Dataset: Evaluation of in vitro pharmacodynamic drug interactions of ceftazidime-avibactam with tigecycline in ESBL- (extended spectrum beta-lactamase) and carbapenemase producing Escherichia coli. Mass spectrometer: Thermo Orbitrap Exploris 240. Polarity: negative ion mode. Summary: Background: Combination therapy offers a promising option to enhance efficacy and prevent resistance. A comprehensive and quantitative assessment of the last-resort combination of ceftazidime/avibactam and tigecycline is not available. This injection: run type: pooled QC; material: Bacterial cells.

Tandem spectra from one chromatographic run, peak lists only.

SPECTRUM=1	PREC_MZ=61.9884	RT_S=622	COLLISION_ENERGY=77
# ProductMz,Relative
61.988,999
45.994,81

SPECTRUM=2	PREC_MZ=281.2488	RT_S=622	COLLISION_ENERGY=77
# ProductMz,Relative
281.250,999
53.735,115

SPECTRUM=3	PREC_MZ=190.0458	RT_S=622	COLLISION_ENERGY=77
# ProductMz,Relative
108.043,999
77.029,340
137.239,141
153.241,135
169.226,133

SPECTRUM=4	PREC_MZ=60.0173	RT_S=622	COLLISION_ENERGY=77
# ProductMz,Relative
60.017,999

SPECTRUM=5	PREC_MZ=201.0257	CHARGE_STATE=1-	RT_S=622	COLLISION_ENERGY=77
# ProductMz,Relative
59.014,999
157.036,77
201.027,42

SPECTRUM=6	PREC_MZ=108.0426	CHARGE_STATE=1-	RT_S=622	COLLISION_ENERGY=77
# ProductMz,Relative
77.029,999
108.043,392
58.902,40
63.887,36

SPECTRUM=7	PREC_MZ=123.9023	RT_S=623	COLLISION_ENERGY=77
# ProductMz,Relative
123.902,999
94.072,33
109.053,33
50.787,33

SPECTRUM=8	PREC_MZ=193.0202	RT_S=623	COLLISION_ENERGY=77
# ProductMz,Relative
61.989,999
108.043,98
104.625,77
96.065,76

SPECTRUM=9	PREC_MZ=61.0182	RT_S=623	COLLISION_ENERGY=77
# ProductMz,Relative
61.018,999

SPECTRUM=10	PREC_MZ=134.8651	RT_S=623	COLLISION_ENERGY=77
# ProductMz,Relative
134.866,999
99.926,22
68.058,18

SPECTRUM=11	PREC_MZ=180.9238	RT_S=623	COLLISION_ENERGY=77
# ProductMz,Relative
83.025,999
112.923,162
180.926,139
62.783,99
62.534,98

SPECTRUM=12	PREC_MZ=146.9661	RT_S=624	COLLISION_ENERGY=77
# ProductMz,Relative
61.988,999
45.994,35

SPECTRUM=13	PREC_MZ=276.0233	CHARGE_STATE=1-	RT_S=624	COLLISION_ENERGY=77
# ProductMz,Relative
168.994,999
171.009,839
197.001,410
185.025,360
98.064,284
145.174,251
170.000,244
154.910,229

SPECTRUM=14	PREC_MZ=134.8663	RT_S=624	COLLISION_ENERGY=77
# ProductMz,Relative
134.866,999
40.316,18
59.377,17
76.314,17
44.281,16
80.447,15
83.483,15

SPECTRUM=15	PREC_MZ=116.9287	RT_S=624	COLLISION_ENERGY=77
# ProductMz,Relative
116.929,999
99.926,342
95.026,50

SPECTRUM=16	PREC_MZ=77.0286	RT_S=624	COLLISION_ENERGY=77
# ProductMz,Relative
77.029,999
61.801,200
61.554,176
72.736,165

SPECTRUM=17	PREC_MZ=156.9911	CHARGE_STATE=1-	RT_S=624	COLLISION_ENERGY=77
# ProductMz,Relative
59.014,999
75.765,48
45.566,47
110.610,47
64.528,46
87.837,45
96.276,43
125.631,43
64.497,42
40.734,41

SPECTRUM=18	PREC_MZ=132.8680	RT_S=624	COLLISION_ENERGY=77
# ProductMz,Relative
132.868,999
86.733,18
64.762,15
116.931,15

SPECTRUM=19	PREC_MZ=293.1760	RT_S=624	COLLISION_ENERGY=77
# ProductMz,Relative
221.155,999
236.106,680
220.146,475
274.882,189
149.818,94

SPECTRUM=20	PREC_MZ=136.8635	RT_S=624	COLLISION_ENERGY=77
# ProductMz,Relative
136.863,999
76.970,56

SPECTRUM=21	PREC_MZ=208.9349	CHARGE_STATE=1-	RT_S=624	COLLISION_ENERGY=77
# ProductMz,Relative
78.953,999
194.524,988
188.446,967
95.133,957
161.151,941
66.824,920
202.526,913
116.660,869

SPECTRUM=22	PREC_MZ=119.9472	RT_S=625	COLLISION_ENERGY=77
# ProductMz,Relative
61.988,999
93.424,112
88.835,96
62.771,95
109.646,86
49.730,83
47.557,81
47.026,80
105.519,79

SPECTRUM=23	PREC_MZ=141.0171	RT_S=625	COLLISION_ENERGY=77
# ProductMz,Relative
59.014,999

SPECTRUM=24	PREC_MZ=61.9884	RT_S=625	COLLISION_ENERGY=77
# ProductMz,Relative
61.988,999
45.994,88

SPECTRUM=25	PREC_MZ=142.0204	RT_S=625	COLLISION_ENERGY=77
# ProductMz,Relative
60.017,999
59.014,936
46.429,74
94.691,73
47.858,66
70.578,65
51.557,64
46.675,64
43.557,64
44.315,60

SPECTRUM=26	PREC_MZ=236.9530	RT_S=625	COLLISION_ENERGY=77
# ProductMz,Relative
116.929,999
99.926,349
87.009,152
77.935,70

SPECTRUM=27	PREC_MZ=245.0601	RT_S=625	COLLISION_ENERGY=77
# ProductMz,Relative
160.083,999
61.989,521
226.951,140
81.357,138
92.416,120
59.695,120

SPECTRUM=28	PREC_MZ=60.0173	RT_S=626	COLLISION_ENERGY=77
# ProductMz,Relative
60.017,999

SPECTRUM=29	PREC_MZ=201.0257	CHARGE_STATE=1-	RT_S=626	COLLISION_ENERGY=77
# ProductMz,Relative
59.014,999
157.037,77
201.026,37

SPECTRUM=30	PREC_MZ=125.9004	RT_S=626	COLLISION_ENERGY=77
# ProductMz,Relative
125.900,999
76.119,45
64.053,40

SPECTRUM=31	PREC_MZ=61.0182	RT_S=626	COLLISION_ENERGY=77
# ProductMz,Relative
61.018,999

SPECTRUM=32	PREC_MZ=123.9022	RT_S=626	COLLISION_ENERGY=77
# ProductMz,Relative
123.902,999
68.930,35
57.887,31
42.874,31
66.298,30
104.252,29
68.394,28
116.657,26

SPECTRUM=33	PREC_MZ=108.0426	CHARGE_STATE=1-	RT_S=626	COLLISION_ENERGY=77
# ProductMz,Relative
77.029,999
108.043,404
69.198,85
74.684,82
55.916,82
96.187,79
44.464,72

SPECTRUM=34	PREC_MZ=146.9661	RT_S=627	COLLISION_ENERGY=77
# ProductMz,Relative
61.988,999
45.993,31

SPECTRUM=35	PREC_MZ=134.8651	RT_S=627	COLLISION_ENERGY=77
# ProductMz,Relative
134.866,999
52.023,14
71.917,13

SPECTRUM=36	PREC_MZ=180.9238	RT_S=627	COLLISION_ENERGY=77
# ProductMz,Relative
83.025,999
41.015,146
134.061,143
112.922,141
43.932,131

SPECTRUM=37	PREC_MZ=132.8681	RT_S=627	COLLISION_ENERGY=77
# ProductMz,Relative
132.868,999
73.302,16
48.942,14
44.168,14
99.922,12
43.872,11

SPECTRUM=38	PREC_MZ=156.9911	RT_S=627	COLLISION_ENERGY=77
# ProductMz,Relative
59.014,999
112.923,88

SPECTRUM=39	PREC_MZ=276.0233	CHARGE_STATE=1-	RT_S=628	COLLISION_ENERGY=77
# ProductMz,Relative
168.993,999
171.009,830
196.999,374
185.026,348

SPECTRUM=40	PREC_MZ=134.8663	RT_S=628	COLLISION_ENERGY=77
# ProductMz,Relative
134.866,999
50.955,21
53.016,16

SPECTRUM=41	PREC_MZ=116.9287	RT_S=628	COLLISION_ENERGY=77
# ProductMz,Relative
116.929,999
99.926,391
77.520,60
110.882,51
52.612,49
92.220,49
46.611,45

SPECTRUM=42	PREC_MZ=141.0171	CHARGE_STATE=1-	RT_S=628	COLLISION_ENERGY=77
# ProductMz,Relative
59.014,999

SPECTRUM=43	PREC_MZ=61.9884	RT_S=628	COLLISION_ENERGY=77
# ProductMz,Relative
61.988,999
45.994,78

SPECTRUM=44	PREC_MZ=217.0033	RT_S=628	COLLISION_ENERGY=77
# ProductMz,Relative
59.014,999
174.994,304
95.631,89
73.602,87
82.756,86
49.824,83
60.840,82
95.543,82
176.843,75

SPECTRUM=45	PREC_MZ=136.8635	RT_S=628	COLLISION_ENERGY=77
# ProductMz,Relative
136.863,999
72.921,55

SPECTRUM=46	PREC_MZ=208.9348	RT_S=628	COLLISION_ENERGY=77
# ProductMz,Relative
115.113,999
48.111,978
95.112,901

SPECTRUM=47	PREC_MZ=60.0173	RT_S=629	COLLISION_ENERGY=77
# ProductMz,Relative
60.017,999
59.014,5

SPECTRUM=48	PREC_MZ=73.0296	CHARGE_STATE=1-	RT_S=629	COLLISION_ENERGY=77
# ProductMz,Relative
73.030,999
55.002,60

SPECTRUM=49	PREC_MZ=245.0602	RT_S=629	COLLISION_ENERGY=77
# ProductMz,Relative
160.082,999
61.989,464
98.062,174
142.874,153

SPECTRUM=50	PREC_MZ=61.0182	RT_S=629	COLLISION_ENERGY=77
# ProductMz,Relative
61.018,999

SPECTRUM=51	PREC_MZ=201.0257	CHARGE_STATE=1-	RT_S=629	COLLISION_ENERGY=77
# ProductMz,Relative
59.014,999
157.036,54
201.026,38

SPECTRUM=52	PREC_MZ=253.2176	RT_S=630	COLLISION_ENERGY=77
# ProductMz,Relative
253.217,999
92.830,192

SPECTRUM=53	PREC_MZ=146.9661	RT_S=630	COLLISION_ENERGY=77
# ProductMz,Relative
61.988,999
45.994,33

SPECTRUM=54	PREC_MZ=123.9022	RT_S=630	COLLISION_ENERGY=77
# ProductMz,Relative
123.902,999
64.821,35
47.037,33
74.420,31
47.300,30
76.539,30
40.520,28
41.054,27

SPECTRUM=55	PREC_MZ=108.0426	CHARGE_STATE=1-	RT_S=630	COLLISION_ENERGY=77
# ProductMz,Relative
77.029,999
108.043,366
64.943,131
55.842,110
49.577,107

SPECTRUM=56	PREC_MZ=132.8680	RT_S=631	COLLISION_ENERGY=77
# ProductMz,Relative
132.868,999
108.232,16
57.368,15
41.051,15
40.110,15
91.711,14

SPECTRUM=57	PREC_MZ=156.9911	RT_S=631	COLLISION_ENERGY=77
# ProductMz,Relative
59.014,999
112.923,59

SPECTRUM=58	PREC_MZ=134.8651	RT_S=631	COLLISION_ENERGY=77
# ProductMz,Relative
134.866,999
99.926,31
132.037,16
127.996,15
91.119,14
105.064,13

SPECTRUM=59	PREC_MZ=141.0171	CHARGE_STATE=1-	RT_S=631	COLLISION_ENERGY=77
# ProductMz,Relative
59.014,999

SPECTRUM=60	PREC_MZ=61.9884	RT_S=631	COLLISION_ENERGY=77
# ProductMz,Relative
61.988,999
45.994,81

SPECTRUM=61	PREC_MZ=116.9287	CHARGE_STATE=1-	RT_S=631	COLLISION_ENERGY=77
# ProductMz,Relative
116.929,999
99.926,411
73.030,33
65.915,28

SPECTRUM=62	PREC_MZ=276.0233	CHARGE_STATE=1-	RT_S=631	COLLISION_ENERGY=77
# ProductMz,Relative
171.009,999
168.994,907
229.014,581
231.028,281
212.100,235

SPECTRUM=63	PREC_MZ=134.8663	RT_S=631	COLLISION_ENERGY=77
# ProductMz,Relative
134.866,999
99.926,45
51.904,17
91.066,17

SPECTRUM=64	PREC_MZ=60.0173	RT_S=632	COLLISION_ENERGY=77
# ProductMz,Relative
60.017,999

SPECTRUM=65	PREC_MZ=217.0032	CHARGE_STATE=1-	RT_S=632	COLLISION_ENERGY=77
# ProductMz,Relative
59.014,999
174.993,239
217.004,106
166.205,93

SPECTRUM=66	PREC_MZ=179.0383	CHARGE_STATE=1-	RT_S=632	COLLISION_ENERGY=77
# ProductMz,Relative
107.302,999
170.331,967
79.313,933
95.523,890
65.311,888
51.905,869
40.857,860
81.152,840
65.637,828

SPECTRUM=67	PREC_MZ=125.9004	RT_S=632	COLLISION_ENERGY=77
# ProductMz,Relative
125.900,999
74.415,54
45.565,43
55.417,38
51.664,37

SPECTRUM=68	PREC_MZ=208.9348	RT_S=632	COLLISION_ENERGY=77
# ProductMz,Relative
164.760,999
94.323,996
47.101,837
172.303,772
179.420,766

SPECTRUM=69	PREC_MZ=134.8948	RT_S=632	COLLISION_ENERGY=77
# ProductMz,Relative
134.895,999
99.926,129
73.074,62
126.138,55
132.996,50

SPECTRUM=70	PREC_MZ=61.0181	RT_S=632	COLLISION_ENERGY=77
# ProductMz,Relative
61.018,999

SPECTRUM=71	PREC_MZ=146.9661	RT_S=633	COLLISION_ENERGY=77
# ProductMz,Relative
61.988,999
45.993,40

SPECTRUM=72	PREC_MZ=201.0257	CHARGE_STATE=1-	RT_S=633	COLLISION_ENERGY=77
# ProductMz,Relative
59.014,999
157.036,66
201.027,63

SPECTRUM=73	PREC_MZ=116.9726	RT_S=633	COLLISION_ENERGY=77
# ProductMz,Relative
99.926,999
59.176,62
66.074,56

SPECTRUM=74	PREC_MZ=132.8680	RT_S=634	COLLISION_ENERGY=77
# ProductMz,Relative
132.868,999
124.486,19
58.360,18
127.081,18
57.349,18
55.195,17
56.683,17

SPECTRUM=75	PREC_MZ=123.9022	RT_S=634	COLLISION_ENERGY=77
# ProductMz,Relative
123.902,999
54.727,39
43.415,29
90.517,27

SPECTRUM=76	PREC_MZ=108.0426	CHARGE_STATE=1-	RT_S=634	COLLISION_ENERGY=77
# ProductMz,Relative
77.028,999
108.043,512

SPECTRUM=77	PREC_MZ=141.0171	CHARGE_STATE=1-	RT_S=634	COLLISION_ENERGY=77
# ProductMz,Relative
59.014,999

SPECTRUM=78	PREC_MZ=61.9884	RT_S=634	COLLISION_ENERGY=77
# ProductMz,Relative
61.988,999
45.994,87

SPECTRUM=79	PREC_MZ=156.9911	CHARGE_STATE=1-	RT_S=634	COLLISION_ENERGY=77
# ProductMz,Relative
59.014,999
112.922,46
44.068,45
131.129,39

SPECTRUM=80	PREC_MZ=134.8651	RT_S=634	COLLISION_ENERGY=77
# ProductMz,Relative
134.866,999
99.926,81
95.032,20

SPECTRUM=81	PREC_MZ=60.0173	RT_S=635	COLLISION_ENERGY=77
# ProductMz,Relative
60.017,999
59.014,5

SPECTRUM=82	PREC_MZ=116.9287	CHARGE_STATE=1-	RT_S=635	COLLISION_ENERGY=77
# ProductMz,Relative
116.929,999
99.926,326

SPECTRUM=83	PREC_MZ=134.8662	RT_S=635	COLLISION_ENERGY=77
# ProductMz,Relative
134.866,999
99.926,48
40.961,21

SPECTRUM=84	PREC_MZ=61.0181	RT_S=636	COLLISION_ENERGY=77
# ProductMz,Relative
61.018,999

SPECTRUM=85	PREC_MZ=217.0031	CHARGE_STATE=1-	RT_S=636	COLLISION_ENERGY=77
# ProductMz,Relative
59.014,999
174.993,317
217.002,103
111.936,87
54.914,69

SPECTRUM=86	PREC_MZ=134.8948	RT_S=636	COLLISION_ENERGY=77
# ProductMz,Relative
134.895,999
99.926,111
131.977,36
45.917,33

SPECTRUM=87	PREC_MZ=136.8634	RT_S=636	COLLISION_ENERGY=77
# ProductMz,Relative
136.863,999
99.926,54

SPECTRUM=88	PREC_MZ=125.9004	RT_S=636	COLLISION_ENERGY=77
# ProductMz,Relative
125.900,999
54.692,48
110.046,46
105.757,42
119.274,39
47.597,38

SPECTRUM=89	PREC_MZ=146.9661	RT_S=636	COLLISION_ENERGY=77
# ProductMz,Relative
61.988,999
45.993,39

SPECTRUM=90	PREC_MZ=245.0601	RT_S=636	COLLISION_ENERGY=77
# ProductMz,Relative
160.083,999
61.989,970
129.103,326
211.187,245

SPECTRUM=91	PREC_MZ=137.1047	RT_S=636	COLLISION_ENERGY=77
# ProductMz,Relative
137.105,999
93.035,149
93.046,117
76.971,104
